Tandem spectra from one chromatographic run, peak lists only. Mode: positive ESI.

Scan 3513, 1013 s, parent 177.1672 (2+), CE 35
strong (>30%): 168.6591
medium (5-30%): 203.2450 151.1703

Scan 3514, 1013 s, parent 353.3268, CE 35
strong (>30%): 129.1356 208.2282 335.3143 207.1977 336.4052

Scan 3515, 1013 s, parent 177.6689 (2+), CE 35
strong (>30%): 168.8007
medium (5-30%): 203.2644 151.1811

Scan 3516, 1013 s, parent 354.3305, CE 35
strong (>30%): 280.2614 279.2198 129.1690
medium (5-30%): 336.3577 208.2018 209.2461 337.3719 130.1659 112.1464 207.2292

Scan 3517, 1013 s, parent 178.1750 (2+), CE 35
strong (>30%): 169.5150
medium (5-30%): 203.2641

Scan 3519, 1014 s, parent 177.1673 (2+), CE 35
strong (>30%): 168.6804
medium (5-30%): 203.2395 151.1921

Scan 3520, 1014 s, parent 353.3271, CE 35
strong (>30%): 279.2358 129.1620
medium (5-30%): 208.2125 335.3531 112.1306 336.3298 207.2283

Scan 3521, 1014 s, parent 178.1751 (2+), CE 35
strong (>30%): 169.6037
weak (<5%): 203.2832

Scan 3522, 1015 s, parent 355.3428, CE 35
strong (>30%): 281.3189
medium (5-30%): 337.2901 210.2304 338.2931

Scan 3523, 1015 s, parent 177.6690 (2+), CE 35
strong (>30%): 168.7941
medium (5-30%): 203.2524 151.1428

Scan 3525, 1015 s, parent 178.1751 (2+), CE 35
strong (>30%): 169.6658
weak (<5%): 203.1704

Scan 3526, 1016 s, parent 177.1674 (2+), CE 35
strong (>30%): 168.7157
medium (5-30%): 203.2461 151.1611

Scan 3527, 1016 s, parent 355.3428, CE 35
strong (>30%): 281.2761
medium (5-30%): 337.3563 338.3622 209.2297 203.2103

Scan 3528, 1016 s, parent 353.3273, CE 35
strong (>30%): 279.2539
medium (5-30%): 208.2022 335.3063 336.3284

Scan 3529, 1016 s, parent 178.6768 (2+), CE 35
strong (>30%): 169.8179

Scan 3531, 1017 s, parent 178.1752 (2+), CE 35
strong (>30%): 169.6442
medium (5-30%): 203.2440

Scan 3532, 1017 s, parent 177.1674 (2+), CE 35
strong (>30%): 168.6679
medium (5-30%): 203.2028 151.1152

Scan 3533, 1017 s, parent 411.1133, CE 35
strong (>30%): 393.1414 346.8149 402.3339 392.4094
medium (5-30%): 326.3159 342.9163 279.3224 365.2895 351.9381 400.4745 332.9499 383.7279 379.1180 362.0985 283.0168 375.3150 295.3135 247.9737 341.7374 271.1635 330.9929 305.0502 231.1624 350.2044 321.2127 183.1094 334.8755 323.1600

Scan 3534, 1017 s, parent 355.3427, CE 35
strong (>30%): 281.2792
medium (5-30%): 337.3517 338.3763 209.2590

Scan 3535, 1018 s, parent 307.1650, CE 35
strong (>30%): 161.1600
medium (5-30%): 290.1563 261.1311 130.0658 147.1668 143.1757 177.1608
weak (<5%): 114.1122

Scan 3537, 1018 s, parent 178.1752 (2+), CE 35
strong (>30%): 169.6469
weak (<5%): 203.2740

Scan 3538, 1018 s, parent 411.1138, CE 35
strong (>30%): 343.0811 393.1736 234.9557 349.4045 379.2494 400.8540 186.2219 365.2646 351.2214
medium (5-30%): 163.1381 354.7667 177.0014 337.1386 309.0121 396.2258 367.3972 399.6710 373.2905 323.3312 333.1925 271.1959 398.8658 327.1495 231.1558 238.7404 325.2078 290.8639 145.1511

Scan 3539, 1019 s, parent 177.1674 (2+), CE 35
strong (>30%): 168.7206
medium (5-30%): 203.2036 151.2098

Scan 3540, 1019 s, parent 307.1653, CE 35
strong (>30%): 161.1360
medium (5-30%): 290.1897 261.1327 147.1470 177.0851

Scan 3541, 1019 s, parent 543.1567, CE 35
strong (>30%): 381.1564
medium (5-30%): 494.9996 524.9999 457.3404 371.0847 411.0546 499.6896 398.9176 361.1735 513.9313 465.0363 446.8994 347.8969 362.9413 529.7371 531.7478 318.9894 277.2778 493.7986 314.6727 326.2843 376.1251 455.7310 468.3257 215.1586 452.1810 273.3239 486.7327

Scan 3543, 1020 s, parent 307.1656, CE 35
strong (>30%): 161.1609
medium (5-30%): 290.2367 130.1488 261.1811 143.1254 147.1357
weak (<5%): 177.0828 114.1467

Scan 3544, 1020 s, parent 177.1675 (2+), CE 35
strong (>30%): 168.6607
medium (5-30%): 203.2236 151.0952

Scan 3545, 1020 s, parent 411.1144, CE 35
strong (>30%): 379.4629 291.1624 363.0360 163.2099 392.3433 357.2681 393.1280 342.9998 351.0103 346.9252 400.0537 321.0666 345.4181
medium (5-30%): 339.3360 367.3294 395.9787 306.1276 271.2997 231.1832 393.8290 365.3506 309.1841 301.1514 342.1393 338.0282 316.3401 270.0241 294.2218

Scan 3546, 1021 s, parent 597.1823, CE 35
strong (>30%): 459.0262 560.9850 525.1169 578.8054
medium (5-30%): 542.9940 477.0009 483.1507 441.1537 512.9188 447.1542
weak (<5%): 507.0270

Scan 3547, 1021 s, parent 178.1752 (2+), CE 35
strong (>30%): 169.5757
medium (5-30%): 203.2754

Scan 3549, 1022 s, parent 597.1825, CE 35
strong (>30%): 458.9837 561.0309 525.0490
medium (5-30%): 579.0240 543.1509 476.9706 483.0914 513.0090 441.1660 578.4116
weak (<5%): 447.0448

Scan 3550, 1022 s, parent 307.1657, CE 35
strong (>30%): 161.1535
medium (5-30%): 290.1537 261.1389 130.1529 147.1587
weak (<5%): 98.1181

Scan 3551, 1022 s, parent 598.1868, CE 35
strong (>30%): 460.1083 562.1340 526.0125 579.8433 544.1226
medium (5-30%): 580.4925 477.8544 484.0919 442.1810 448.2037 466.2270 458.9656 441.1467 513.9207 499.9496 435.9465 511.6922 561.5117 528.4655 407.8283 555.8436
weak (<5%): 429.6600 412.2340

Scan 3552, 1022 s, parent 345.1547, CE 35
strong (>30%): 326.9322 231.0500 286.2086 316.9887
medium (5-30%): 284.9529 336.1889 288.9327 301.1348 298.9428 216.0600 273.2457 309.2263 228.1322 303.9899 327.9841 217.1802 277.0887 317.6610 205.0103 253.1950 297.1592 198.0558 281.1639 247.9674 255.1240 266.1223 282.1243 259.0250

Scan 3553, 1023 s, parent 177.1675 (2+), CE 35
strong (>30%): 168.7054
medium (5-30%): 203.1987 151.1990

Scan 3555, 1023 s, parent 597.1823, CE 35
strong (>30%): 459.0835 561.0499 525.0365 578.8557
medium (5-30%): 543.0217 476.9490 483.1541 513.0266 440.9979
weak (<5%): 447.2296

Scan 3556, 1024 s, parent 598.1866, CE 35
strong (>30%): 460.0303 562.1699 580.1107 526.1429
medium (5-30%): 544.0268 561.5222 430.2792 448.0154 476.7665 500.3986 579.3759 459.1702 484.3306 436.1572 442.0941 435.5353 418.0335
weak (<5%): 528.4629 382.3450 514.0915 550.2515 469.2391

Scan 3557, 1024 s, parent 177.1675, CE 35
strong (>30%): 145.1683 93.1211
medium (5-30%): 91.0982 157.1449 171.8159 120.9441
weak (<5%): 159.0075

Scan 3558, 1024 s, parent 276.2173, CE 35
strong (>30%): 258.1851
medium (5-30%): 240.2450

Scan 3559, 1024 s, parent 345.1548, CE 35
strong (>30%): 327.1573 271.2422 231.2047
medium (5-30%): 307.8158 316.7064 299.0845 309.0940 335.9388 281.1765 203.2539 261.0983 297.2961 315.1767 244.0366 163.0599 285.2139 282.1170 217.2598 297.9403 264.1020 245.2751 276.8981 200.2219 283.2117 202.2508 327.9585 185.1127 215.2550

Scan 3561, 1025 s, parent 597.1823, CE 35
strong (>30%): 561.0273 459.1170 525.1209 578.8819
medium (5-30%): 543.0884 477.0391 483.2506 513.0302 441.0083
weak (<5%): 447.1172

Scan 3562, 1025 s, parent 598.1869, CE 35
strong (>30%): 562.0853 460.1316 580.0469
medium (5-30%): 526.0595 459.1511 484.2363 436.2323 469.1213 544.2606 466.1946 513.9871 477.9672
weak (<5%): 418.2932 565.4631 515.2977

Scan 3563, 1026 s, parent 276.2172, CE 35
strong (>30%): 258.2278
medium (5-30%): 240.3158

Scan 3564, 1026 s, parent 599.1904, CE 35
strong (>30%): 563.0989 461.1143 298.2345 580.8858
medium (5-30%): 527.0955 499.2772 485.3719 505.4528 541.9444 227.0945 460.0649 467.3178 407.1405 545.1071 479.0873 509.3034 564.2420 341.3794 524.6909 416.2040 561.0849 459.2535 245.1654
weak (<5%): 448.3256 385.4639 437.1475 578.8644 532.8187

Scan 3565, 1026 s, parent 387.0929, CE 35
strong (>30%): 369.1997 368.3598
medium (5-30%): 350.8572 370.4256 248.8030 343.1104 312.1575 213.0224 351.8171 308.8147 313.7926 308.0583 348.9027 230.8866 361.8470
weak (<5%): 301.3535 175.1680 371.1870 339.3261 272.9141 349.9590 279.0435 378.2936 297.2472

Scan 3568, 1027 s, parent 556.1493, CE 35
strong (>30%): 273.0708 435.0232
medium (5-30%): 393.8932

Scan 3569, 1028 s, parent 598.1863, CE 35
strong (>30%): 562.1047 460.1088 525.9868 579.7009
medium (5-30%): 580.3174 544.0207 477.5576 459.0959 496.1418 442.1820 448.2142
weak (<5%): 430.3392 406.3592 273.0269

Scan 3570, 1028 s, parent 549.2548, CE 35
strong (>30%): 531.2219 537.2299 539.6592 206.8998 224.9566 540.6208 447.6962
medium (5-30%): 530.3768 526.4991 469.4910 492.7314 387.0588 513.1345 517.4683 475.7021 474.9196 320.1819 510.4000 386.0653 542.6157 355.7666 461.7435 377.7145 455.8931 298.8937 310.1488 344.8246 417.1617

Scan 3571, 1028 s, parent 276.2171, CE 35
strong (>30%): 258.2047
medium (5-30%): 240.2179

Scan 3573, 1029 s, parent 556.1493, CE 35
strong (>30%): 273.1106 434.8953
medium (5-30%): 393.8454

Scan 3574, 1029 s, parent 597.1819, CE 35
strong (>30%): 459.1165 561.0184 525.0923 578.8985
medium (5-30%): 477.0601 543.0686 483.1387 513.0274 441.0425 578.0444
weak (<5%): 447.1320

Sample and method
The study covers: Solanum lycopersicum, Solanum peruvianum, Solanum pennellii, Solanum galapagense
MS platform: LTQ-FT (Thermo Fisher Scientific)
Sample: tissue: fruit; organism: Solanum galapagense; cultivar: LA1408
Project: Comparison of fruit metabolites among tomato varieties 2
